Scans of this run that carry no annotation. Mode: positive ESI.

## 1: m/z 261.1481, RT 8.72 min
98.9754 / 100%
99.9807 / 50%
159.0315 / 49%
141.0047 / 32%
160.0384 / 20%
98.9867 / 18%
220.0574 / 16%
201.0241 / 15%
140.0070 / 13%
261.1521 / 12%
198.1379 / 10%
141.0414 / 8%
140.0014 / 8%
242.9691 / 6%
159.9994 / 5%

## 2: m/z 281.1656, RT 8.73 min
151.0275 / 100%
150.0261 / 84%
149.0224 / 56%
281.1629 / 22%
207.0909 / 18%
206.0871 / 8%
205.0858 / 4%
122.0314 / 4%

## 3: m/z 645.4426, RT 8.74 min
645.4446 / 100%
627.6308 / 6%
278.2886 / 6%
265.2665 / 5%
279.2871 / 3%
264.2784 / 3%
643.5811 / 3%
439.2854 / 3%
296.2912 / 2%
262.2568 / 2%
264.2649 / 2%

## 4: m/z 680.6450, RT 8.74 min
645.5833 / 100%
663.4541 / 91%
607.3902 / 26%
551.3290 / 18%
495.2610 / 17%
381.3386 / 11%
339.2885 / 11%
341.3060 / 6%
379.3196 / 5%
663.5917 / 4%
353.3033 / 4%
439.2010 / 4%
367.3228 / 4%
395.3541 / 3%
327.2892 / 3%

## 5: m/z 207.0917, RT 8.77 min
165.9676 / 100%
151.0290 / 31%
165.0922 / 26%
121.9749 / 17%
165.9577 / 16%
161.1092 / 13%
123.0818 / 11%
65.9280 / 4%

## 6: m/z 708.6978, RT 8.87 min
409.3306 / 100%
603.5341 / 55%
59.0630 / 12%
381.2985 / 9%
632.6343 / 5%
631.5615 / 5%
691.5884 / 4%
575.5023 / 4%
437.3668 / 4%
265.2535 / 3%

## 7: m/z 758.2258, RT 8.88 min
758.2200 / 100%
503.1095 / 13%
281.0512 / 12%
429.0918 / 6%
184.0727 / 6%
341.0173 / 5%
355.0697 / 5%
415.0362 / 4%
673.5773 / 4%
221.0847 / 3%
673.6324 / 2%
756.1788 / 2%
207.0268 / 1%
295.1049 / 1%
400.9888 / 1%
147.0638 / 1%
266.9933 / 1%
326.9793 / 1%

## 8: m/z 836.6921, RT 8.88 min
801.6946 / 100%
547.4695 / 70%
549.4865 / 60%
575.5009 / 40%
819.6912 / 24%
519.4406 / 20%
573.4844 / 18%
537.4459 / 12%
545.4543 / 12%
521.4597 / 9%
783.6892 / 9%
565.4787 / 8%
591.4994 / 8%
672.6238 / 6%
577.5143 / 5%
651.5364 / 4%
536.4365 / 3%

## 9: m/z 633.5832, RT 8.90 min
264.2687 / 100%
265.2719 / 75%
615.6264 / 47%
282.2787 / 17%
283.2810 / 12%
252.2678 / 10%
603.6251 / 9%
253.2695 / 8%
369.3891 / 4%

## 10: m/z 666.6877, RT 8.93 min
631.5673 / 100%
339.2912 / 30%
367.3222 / 29%
341.3058 / 15%
649.5667 / 8%
648.6352 / 6%
648.6694 / 5%
59.0621 / 5%
342.3049 / 5%
365.3061 / 5%
498.2831 / 4%
384.3299 / 4%
383.3272 / 3%

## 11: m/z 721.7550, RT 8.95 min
686.6159 / 100%
422.3706 / 35%
339.2892 / 30%
340.2926 / 27%
421.3676 / 24%
704.6234 / 17%
450.4016 / 3%

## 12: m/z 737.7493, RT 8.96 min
737.7482 / 100%
88.1128 / 18%
632.6329 / 13%
720.5199 / 10%
650.6419 / 9%
702.5739 / 5%
59.0628 / 2%
264.2642 / 2%
702.6042 / 2%
684.5720 / 1%
431.2794 / 1%
720.6219 / 1%
579.5482 / 1%
437.3408 / 1%

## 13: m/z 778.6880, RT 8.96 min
743.6152 / 100%
473.3258 / 32%
761.6318 / 22%
221.0470 / 21%
725.6197 / 16%
461.2949 / 10%
491.3465 / 7%
710.3853 / 7%
237.0472 / 4%
116.1454 / 4%
713.6182 / 4%
725.5849 / 4%
761.6879 / 4%
193.0127 / 4%
283.2577 / 4%
731.5850 / 4%
718.5477 / 3%
489.3161 / 3%

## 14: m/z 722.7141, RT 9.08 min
423.3485 / 100%
603.5344 / 56%
722.7052 / 44%
687.6228 / 20%
705.6201 / 11%
522.5270 / 5%
59.0624 / 4%

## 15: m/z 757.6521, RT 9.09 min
757.6512 / 100%
675.6512 / 7%
616.5361 / 4%
59.0631 / 3%
698.4999 / 3%
281.0462 / 3%
341.0167 / 2%
739.6479 / 2%
184.0744 / 2%
457.3189 / 1%
407.3688 / 1%
755.2177 / 1%
384.3386 / 1%

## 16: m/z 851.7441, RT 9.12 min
576.5035 / 100%
816.7126 / 52%
575.5007 / 44%
552.4360 / 28%
603.5338 / 27%
580.4628 / 26%
564.5062 / 18%
551.4368 / 17%
834.6923 / 14%
579.4654 / 11%
563.5026 / 10%
574.4861 / 8%
578.5170 / 7%
534.4520 / 7%
592.5439 / 6%
562.4916 / 5%
231.1745 / 5%
339.2888 / 5%

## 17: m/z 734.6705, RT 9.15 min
699.6271 / 100%
184.0726 / 30%
435.3792 / 27%
717.6370 / 26%
339.2923 / 20%
449.4019 / 13%
325.2738 / 11%
465.3984 / 9%
369.3504 / 5%
411.3621 / 5%
467.4047 / 5%
603.5238 / 4%
411.3431 / 3%
409.3400 / 3%
327.2849 / 3%
433.3373 / 3%

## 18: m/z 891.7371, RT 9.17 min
891.7306 / 100%
856.7462 / 59%
574.4901 / 16%
602.5196 / 15%
576.5035 / 12%
573.4861 / 8%
575.5035 / 7%
601.5171 / 6%
604.5386 / 5%
838.7336 / 5%
874.7494 / 4%
603.5364 / 2%

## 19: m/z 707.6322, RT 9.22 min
707.6270 / 100%
425.3804 / 21%
429.2397 / 12%
640.6322 / 9%
407.3669 / 6%
689.7031 / 5%
360.3568 / 3%
149.1306 / 3%
201.1656 / 3%
285.2574 / 3%
690.7221 / 3%
135.1147 / 3%
133.0999 / 3%
203.1758 / 2%
189.1655 / 2%
257.2242 / 2%
301.2509 / 2%
231.2099 / 2%

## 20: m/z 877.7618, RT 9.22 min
877.7571 / 100%
842.7289 / 25%
604.5323 / 12%
578.4846 / 7%
602.5215 / 6%
603.5346 / 5%
576.5054 / 4%
577.4911 / 4%
560.4739 / 4%
606.5190 / 3%
601.5109 / 2%
860.7272 / 2%
575.5015 / 2%
590.5228 / 2%
580.4684 / 2%
59.0625 / 2%
605.5172 / 2%
559.4684 / 1%

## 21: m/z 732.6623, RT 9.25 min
184.0722 / 100%
369.3551 / 20%
714.7164 / 18%
715.6544 / 18%
696.5992 / 12%
547.3428 / 11%
715.6206 / 9%
591.5354 / 8%
135.1133 / 8%
664.4409 / 7%
715.5342 / 7%
348.3414 / 7%
161.1269 / 7%
149.1324 / 6%
337.2399 / 6%
231.2131 / 6%
383.3286 / 6%
715.5877 / 5%

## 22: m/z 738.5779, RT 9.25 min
438.3666 / 100%
439.3709 / 94%
605.5384 / 88%
680.6154 / 48%
604.5389 / 37%
466.3958 / 32%
437.3656 / 31%
467.3987 / 22%
703.5761 / 21%
721.6071 / 16%
410.3320 / 15%
633.5604 / 14%
680.6614 / 10%
493.4208 / 8%
736.3753 / 8%
59.0627 / 8%
633.5913 / 8%
701.3097 / 8%

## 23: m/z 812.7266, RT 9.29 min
812.7160 / 100%
551.5055 / 79%
627.5304 / 14%
727.6235 / 11%
521.4541 / 10%
523.4714 / 9%
579.5411 / 8%
313.2745 / 8%
184.0737 / 8%
750.6166 / 4%
795.7234 / 3%
341.3115 / 3%
795.6719 / 3%
777.7067 / 2%
727.6564 / 2%

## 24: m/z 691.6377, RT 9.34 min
413.2659 / 100%
301.1404 / 32%

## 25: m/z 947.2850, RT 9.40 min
947.2820 / 100%
59.0622 / 3%
601.5126 / 1%
911.7921 / 1%
884.7806 / 1%
641.5104 / 1%

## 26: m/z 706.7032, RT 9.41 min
706.7032 / 100%
688.6880 / 76%
340.3564 / 4%
184.0718 / 4%
322.3477 / 3%

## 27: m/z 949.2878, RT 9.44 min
949.2776 / 100%
59.0627 / 3%
932.7846 / 1%
88.1142 / 1%
885.7817 / 1%
886.7880 / 1%

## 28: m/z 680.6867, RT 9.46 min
663.4526 / 100%
607.3881 / 31%
551.3257 / 25%
680.6862 / 22%
662.6797 / 17%
495.2662 / 17%
439.2011 / 4%

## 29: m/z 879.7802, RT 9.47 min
604.5380 / 100%
580.4656 / 58%
603.5338 / 46%
579.4606 / 34%
862.7223 / 19%
844.7447 / 6%
467.3398 / 5%
732.5797 / 4%
468.3409 / 4%
578.5192 / 4%
590.5190 / 4%
592.5351 / 3%
606.5310 / 3%
564.5087 / 3%
562.4930 / 3%

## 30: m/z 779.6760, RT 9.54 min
779.6696 / 100%
744.6235 / 53%
474.3277 / 13%
762.6364 / 9%
761.7398 / 9%
221.0480 / 7%
222.0448 / 6%
473.3314 / 4%
510.4460 / 3%
489.3169 / 3%
726.6468 / 2%
508.4735 / 2%
726.5974 / 2%
490.3222 / 2%
525.5224 / 2%
59.0629 / 2%
210.0122 / 2%
237.0439 / 2%

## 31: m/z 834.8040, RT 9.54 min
535.4912 / 100%
817.7455 / 75%
534.4869 / 63%
549.4866 / 44%
88.1123 / 14%
575.4996 / 14%
547.4727 / 8%
577.5056 / 5%
563.5197 / 4%
603.5340 / 4%
521.4529 / 4%
369.3443 / 4%
370.3603 / 3%

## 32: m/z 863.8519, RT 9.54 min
863.8441 / 100%
604.5385 / 82%
564.4767 / 33%
603.5351 / 24%
577.5176 / 18%
563.4678 / 18%
591.5118 / 13%
578.5215 / 11%
565.4845 / 9%
88.1132 / 9%
846.7151 / 9%
563.4974 / 9%
576.5024 / 8%
590.4935 / 5%
550.4931 / 5%
592.5135 / 5%
776.7343 / 5%
828.7363 / 5%

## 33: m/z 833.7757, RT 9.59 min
534.4871 / 100%
816.7402 / 87%

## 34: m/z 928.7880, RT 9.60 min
928.7810 / 100%
629.4926 / 24%
893.7323 / 22%
577.5166 / 16%
655.5032 / 14%
911.7800 / 7%
605.5119 / 5%
611.4771 / 4%
637.4925 / 4%
601.5151 / 4%
857.7532 / 3%
339.2902 / 3%
603.5222 / 2%
313.2720 / 2%
911.7294 / 2%
627.5311 / 1%
575.4976 / 1%
619.5234 / 1%

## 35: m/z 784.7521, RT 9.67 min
784.7546 / 100%
264.2675 / 19%
502.4975 / 16%
184.0724 / 7%
439.4086 / 1%
236.2372 / 1%
766.7233 / 1%
782.2644 / 1%
280.2722 / 1%
502.3945 / 1%
500.4844 / 1%
508.4264 / 1%
262.2524 / 1%

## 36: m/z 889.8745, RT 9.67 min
889.8624 / 100%
604.5378 / 49%
603.5362 / 33%
590.4853 / 27%
630.5535 / 18%
578.5223 / 17%
589.4763 / 15%
872.7505 / 15%
577.5125 / 11%
616.5135 / 9%
591.4988 / 9%
550.4933 / 8%
88.1127 / 8%
549.4838 / 7%
784.7478 / 7%
606.5467 / 7%
854.7266 / 7%
802.7675 / 6%

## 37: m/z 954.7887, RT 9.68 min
954.7919 / 100%
655.5056 / 47%
919.7486 / 25%
603.5328 / 24%
637.4937 / 13%
937.7692 / 8%
339.2893 / 6%
601.5175 / 6%
883.7717 / 3%
619.5350 / 2%
373.2516 / 2%

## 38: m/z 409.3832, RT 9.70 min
409.3793 / 100%
392.2911 / 64%
149.0223 / 49%
150.0262 / 24%
257.2297 / 12%
280.1660 / 12%
167.0358 / 11%
327.3010 / 10%
392.3618 / 9%
279.1515 / 6%
168.0340 / 5%
121.1041 / 5%
215.1796 / 4%
213.1587 / 4%
109.1021 / 3%
163.1468 / 3%
259.2393 / 3%
392.3287 / 3%

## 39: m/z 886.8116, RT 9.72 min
603.5311 / 100%
575.4992 / 60%
869.7123 / 38%
601.5151 / 22%
339.2886 / 17%
587.4634 / 14%
604.5415 / 10%
602.5185 / 9%
868.7817 / 9%
851.6973 / 7%
569.4462 / 5%
615.4897 / 4%
630.5543 / 4%
573.4837 / 3%

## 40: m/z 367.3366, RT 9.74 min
367.3366 / 100%
88.1135 / 98%
89.1169 / 34%
145.1003 / 6%
159.1168 / 6%
133.1015 / 3%

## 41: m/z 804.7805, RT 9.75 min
804.7723 / 100%
522.5236 / 61%
786.7676 / 30%
540.5353 / 29%
533.4562 / 10%
504.5129 / 7%
505.4249 / 7%
561.4875 / 6%
284.2952 / 6%
547.4700 / 6%
519.4377 / 4%
507.4404 / 4%
266.2840 / 3%
566.5481 / 3%
302.3055 / 3%
548.5377 / 3%
575.5033 / 2%
256.2642 / 2%

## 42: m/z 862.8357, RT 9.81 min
575.5032 / 100%
603.5330 / 93%
88.1129 / 84%
577.5157 / 77%
845.7740 / 71%
563.5207 / 39%
562.5189 / 19%
549.4854 / 16%
563.4740 / 9%
59.0637 / 6%
827.7149 / 5%
591.5020 / 5%
339.2882 / 4%
313.2727 / 4%
550.4928 / 3%
761.5828 / 3%

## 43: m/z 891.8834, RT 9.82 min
891.8807 / 100%
592.5002 / 13%
874.7497 / 9%
88.1138 / 8%
547.4694 / 8%
604.5337 / 7%
578.5201 / 7%
804.7771 / 6%
577.5190 / 6%
591.4992 / 6%
603.5355 / 4%
574.4855 / 3%
618.5092 / 3%
576.5133 / 2%
856.7401 / 2%
575.5034 / 2%
619.5383 / 2%
621.4789 / 2%

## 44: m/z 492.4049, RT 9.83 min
102.1282 / 100%
492.4048 / 55%

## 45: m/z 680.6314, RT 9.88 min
663.4510 / 100%
607.3902 / 28%
680.6299 / 27%
551.3269 / 18%
495.2624 / 14%
409.3812 / 9%
439.1985 / 5%

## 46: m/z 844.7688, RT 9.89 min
573.4863 / 100%
547.4707 / 76%
603.5333 / 75%
545.4556 / 68%
575.5005 / 51%
827.7089 / 32%
601.5191 / 31%
549.4861 / 23%
562.5182 / 19%
577.5107 / 13%
574.4885 / 12%
339.2887 / 11%
576.5037 / 9%
809.7029 / 5%
521.4501 / 5%
571.4739 / 5%
519.4386 / 5%
599.5032 / 4%

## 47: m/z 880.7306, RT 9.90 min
880.7336 / 100%
535.4716 / 27%
863.6950 / 18%
197.0807 / 11%
609.4875 / 4%
621.4875 / 3%
798.6770 / 2%
311.2360 / 2%
595.4727 / 2%
581.4588 / 2%
845.6920 / 2%
635.4972 / 1%
649.5180 / 1%
237.1124 / 1%
611.5060 / 1%
559.4704 / 1%
293.2267 / 1%
149.1330 / 1%

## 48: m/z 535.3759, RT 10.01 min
535.3759 / 100%
197.0805 / 24%
237.1117 / 4%
277.1480 / 3%
154.0632 / 3%
93.0685 / 2%
205.0831 / 2%
517.3601 / 2%
285.2532 / 2%
177.1646 / 2%
355.2288 / 2%
175.1490 / 1%
173.1249 / 1%
223.1009 / 1%
339.2975 / 1%
109.1040 / 1%
133.1032 / 1%
518.3542 / 1%

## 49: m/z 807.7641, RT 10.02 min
536.4753 / 100%
508.4429 / 64%
564.5073 / 54%
550.4906 / 49%
535.4720 / 48%
548.4732 / 47%
562.4891 / 46%
522.4592 / 40%
507.4407 / 39%
534.4580 / 33%
563.5021 / 24%
549.4878 / 23%
521.4570 / 22%
510.4610 / 21%
538.4872 / 20%
561.4854 / 20%
547.4736 / 20%
576.5047 / 19%

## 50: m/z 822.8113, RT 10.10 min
522.4583 / 100%
523.4608 / 96%
551.4918 / 88%
550.4890 / 85%
577.5085 / 73%
549.4818 / 59%
576.5056 / 59%
605.5399 / 53%
521.4551 / 50%
604.5373 / 37%
548.4752 / 32%
579.5244 / 24%
575.5023 / 18%
578.5208 / 18%
805.7182 / 18%
547.4705 / 10%
603.5349 / 10%
820.1174 / 5%

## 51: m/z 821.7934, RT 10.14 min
550.4884 / 100%
522.4584 / 87%
549.4854 / 70%
576.5052 / 69%
521.4550 / 67%
548.4745 / 55%
578.5203 / 50%
575.5021 / 38%
604.5373 / 37%
547.4707 / 32%
577.5178 / 24%
524.4752 / 20%
804.7164 / 14%
603.5337 / 14%
523.4698 / 12%
819.1178 / 5%
313.2739 / 4%
237.2209 / 4%

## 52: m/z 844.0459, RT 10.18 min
575.5005 / 100%
573.4774 / 41%
545.4561 / 32%
547.4686 / 30%
577.5190 / 28%
521.4520 / 26%
601.5070 / 11%
603.5234 / 10%
827.7058 / 9%
561.4698 / 8%
339.2938 / 8%
233.1827 / 7%
549.4820 / 6%
571.4885 / 5%
523.4531 / 4%
537.4836 / 3%

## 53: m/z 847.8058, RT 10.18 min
576.5031 / 100%
548.4727 / 90%
575.5001 / 73%
604.5347 / 71%
550.4881 / 71%
547.4693 / 70%
549.4845 / 55%
602.5204 / 44%
603.5322 / 43%
830.7281 / 37%
574.4893 / 35%
578.5190 / 23%
601.5176 / 21%
573.4862 / 19%
339.2891 / 14%
522.4594 / 13%
577.5163 / 12%
340.2929 / 11%

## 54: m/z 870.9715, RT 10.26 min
603.5320 / 100%
601.5175 / 96%
547.4683 / 88%
853.7267 / 44%
571.4716 / 43%
233.1914 / 42%
573.4881 / 39%
549.4896 / 20%
599.5005 / 18%
575.5011 / 15%
597.4888 / 12%
313.2709 / 9%
577.5219 / 7%
339.2894 / 6%
523.4828 / 6%
107.0500 / 5%
627.5400 / 5%
835.7096 / 5%

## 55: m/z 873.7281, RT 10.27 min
604.5345 / 100%
574.4879 / 83%
603.5309 / 73%
573.4843 / 53%
550.4883 / 52%
549.4850 / 41%
856.7440 / 37%
576.5030 / 30%
602.5205 / 27%
575.5004 / 19%
600.5054 / 17%
628.5365 / 17%
578.5199 / 15%
601.5180 / 13%
339.2882 / 13%
838.7348 / 10%
340.2923 / 9%
577.5171 / 8%

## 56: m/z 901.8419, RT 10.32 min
577.5095 / 100%
578.5143 / 84%
602.5183 / 75%
884.7709 / 73%
576.5062 / 60%
601.5128 / 58%
604.5358 / 41%
630.5443 / 30%
629.5422 / 25%
628.5328 / 23%
600.5062 / 22%
603.5283 / 22%
575.4987 / 18%
605.5394 / 18%
579.5265 / 16%
606.5452 / 14%
580.5291 / 11%
632.5607 / 10%

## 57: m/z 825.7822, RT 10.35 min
552.4978 / 100%
551.4934 / 97%
525.4746 / 64%
579.5251 / 56%
550.4896 / 50%
580.5294 / 49%
524.4761 / 38%
526.4776 / 36%
553.5092 / 32%
554.5070 / 27%
578.5256 / 24%
549.4881 / 10%
523.4694 / 10%
577.5190 / 7%
808.7282 / 3%

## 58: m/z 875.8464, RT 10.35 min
576.5032 / 100%
575.4996 / 85%
604.5346 / 84%
603.5309 / 60%
858.7598 / 40%
577.5173 / 19%
578.5123 / 10%
602.5217 / 9%
578.0824 / 8%
265.2519 / 8%
339.2893 / 8%
872.9919 / 7%
340.2926 / 5%
237.2206 / 4%
266.2555 / 4%
840.7503 / 4%
550.4910 / 4%
601.5187 / 4%

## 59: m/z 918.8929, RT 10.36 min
88.1135 / 100%
613.8916 / 76%
614.8945 / 64%
605.5541 / 5%
612.8873 / 5%
575.5073 / 3%

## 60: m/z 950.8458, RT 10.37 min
651.5331 / 100%
933.7903 / 71%
603.5334 / 52%
575.5019 / 42%
679.5657 / 23%
577.5173 / 14%
601.5187 / 12%
339.2894 / 12%
653.5473 / 12%
604.5366 / 9%
605.5361 / 9%
627.5306 / 8%
677.5478 / 7%
313.2519 / 7%
915.7755 / 5%
629.5510 / 5%
341.2850 / 4%
947.7786 / 4%

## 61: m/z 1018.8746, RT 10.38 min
1018.8666 / 100%
1001.7175 / 15%
958.7241 / 9%
88.1138 / 8%
1001.6910 / 5%
603.5234 / 5%
1001.6413 / 4%
701.6265 / 3%
854.7355 / 2%
958.6721 / 2%
959.6950 / 2%
576.5328 / 2%
1001.6626 / 2%
549.4824 / 2%
854.7662 / 2%
628.5218 / 1%
578.5231 / 1%
550.4697 / 1%

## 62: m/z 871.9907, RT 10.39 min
603.5315 / 100%
573.4867 / 60%
549.4827 / 29%
601.5150 / 16%
575.4977 / 16%
855.7233 / 10%
599.4984 / 7%
577.5100 / 5%
339.2868 / 5%
627.5341 / 5%
855.7598 / 5%
547.4717 / 4%
265.2468 / 4%

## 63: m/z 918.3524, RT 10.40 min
613.8897 / 100%
918.3495 / 94%
614.8959 / 22%
612.8848 / 21%

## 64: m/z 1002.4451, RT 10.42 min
1002.4438 / 100%
656.5674 / 68%
657.5679 / 56%
985.8085 / 44%
655.5617 / 27%
703.5546 / 25%
650.5202 / 23%
102.1276 / 18%
651.5226 / 17%
702.5507 / 17%
649.5193 / 8%
629.5315 / 7%
984.8008 / 7%
678.5493 / 7%
339.2848 / 7%
679.5527 / 6%
628.5382 / 5%
701.5473 / 5%

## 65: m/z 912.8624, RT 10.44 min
603.5331 / 100%
589.5178 / 90%
613.5183 / 72%
895.7729 / 38%
627.5335 / 26%
339.2895 / 17%
591.5320 / 13%
894.8611 / 9%
877.7637 / 7%
275.2364 / 7%
615.5350 / 6%
289.2522 / 6%
641.5492 / 5%
575.5031 / 5%
601.5171 / 5%
639.5284 / 5%
325.2727 / 5%
577.5144 / 5%

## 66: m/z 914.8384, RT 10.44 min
632.6322 / 100%
605.5382 / 75%
604.5365 / 75%
591.5240 / 72%
590.5201 / 70%
615.5257 / 64%
896.8737 / 57%
897.7800 / 56%
614.5206 / 52%
611.8768 / 30%
610.8694 / 30%
603.5308 / 29%
589.5161 / 25%
650.6439 / 21%
629.5400 / 20%
612.8838 / 18%
628.5375 / 14%
613.5192 / 13%

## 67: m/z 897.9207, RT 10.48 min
552.5056 / 100%
879.7600 / 73%
615.5297 / 71%
881.7404 / 57%
601.5228 / 53%
603.5406 / 45%
599.4883 / 43%
574.5018 / 42%
551.4795 / 33%
628.5513 / 30%
627.5408 / 30%
894.8658 / 26%
612.6119 / 26%
88.1129 / 26%
613.6125 / 25%
264.2594 / 24%
629.5641 / 22%
339.2835 / 19%

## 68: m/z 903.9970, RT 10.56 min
604.5345 / 100%
603.5301 / 91%
886.7895 / 35%
606.5198 / 9%
605.5532 / 8%
265.2518 / 8%
606.1495 / 7%
605.9506 / 7%
339.2889 / 7%
900.9316 / 6%
606.3397 / 5%
266.2563 / 4%
340.2930 / 4%
602.6107 / 4%
632.5673 / 3%
576.5056 / 3%
868.7799 / 3%

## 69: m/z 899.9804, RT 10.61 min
577.5167 / 100%
601.5142 / 86%
603.5278 / 80%
576.5018 / 35%
627.5367 / 30%
575.5021 / 27%
882.7580 / 25%
629.5472 / 18%
600.5116 / 16%
578.5052 / 13%
883.7574 / 12%
271.2366 / 11%
339.2874 / 11%
628.5190 / 11%
313.2715 / 9%
604.5386 / 9%
289.2544 / 9%
865.7491 / 8%

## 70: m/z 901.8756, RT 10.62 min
603.5323 / 100%
577.5173 / 10%
885.7890 / 8%
578.5204 / 6%
602.5201 / 5%
629.5483 / 5%
604.5400 / 4%
601.5176 / 3%

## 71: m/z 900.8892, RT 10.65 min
577.5182 / 100%
601.5186 / 73%
603.5336 / 44%
627.5339 / 25%
883.7700 / 21%
575.5043 / 7%
339.2896 / 7%
629.5476 / 7%
289.2526 / 6%
313.2738 / 5%
631.5650 / 5%
865.7593 / 4%
271.2410 / 4%

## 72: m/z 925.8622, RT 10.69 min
603.5321 / 100%
627.5310 / 34%
604.5422 / 20%
626.5256 / 17%
602.5013 / 16%
895.7554 / 16%
908.7781 / 15%
625.5135 / 13%
652.5289 / 13%
339.2940 / 12%
577.5312 / 12%
601.4993 / 10%
908.7500 / 10%
578.5143 / 8%
653.5356 / 8%
895.7899 / 7%
340.2937 / 6%
643.5643 / 6%

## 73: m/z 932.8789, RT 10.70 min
632.5595 / 100%
631.5558 / 74%
633.5640 / 71%
606.5418 / 65%
915.8209 / 56%
605.5408 / 52%
607.5473 / 38%
580.5269 / 30%
630.5511 / 30%
579.5239 / 25%
604.5377 / 25%
658.5741 / 22%
659.5803 / 18%
581.5323 / 16%
578.5209 / 14%
657.5706 / 14%
897.8060 / 11%
603.5274 / 9%

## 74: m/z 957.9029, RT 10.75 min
657.5710 / 100%
940.8295 / 99%
658.5749 / 89%
605.5400 / 66%
656.5684 / 53%
633.5716 / 49%
606.5427 / 46%
604.5360 / 44%
634.5741 / 36%
632.5665 / 34%
922.8169 / 19%
630.5455 / 18%
631.5582 / 17%
629.5392 / 15%
603.5315 / 14%
655.5607 / 13%
579.5244 / 12%
578.5194 / 9%

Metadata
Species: Homo sapiens
Time: 24 h
Material: cultured hepatoma cells
Genotype: PPP1R3B knockdown (shRNA 2640)
Method: positive mode QTOF lipidomics
Strain: HuH-7 Lok
Medium: delipidated serum DMEM
Treatment: oleic acid 200 uM
Project: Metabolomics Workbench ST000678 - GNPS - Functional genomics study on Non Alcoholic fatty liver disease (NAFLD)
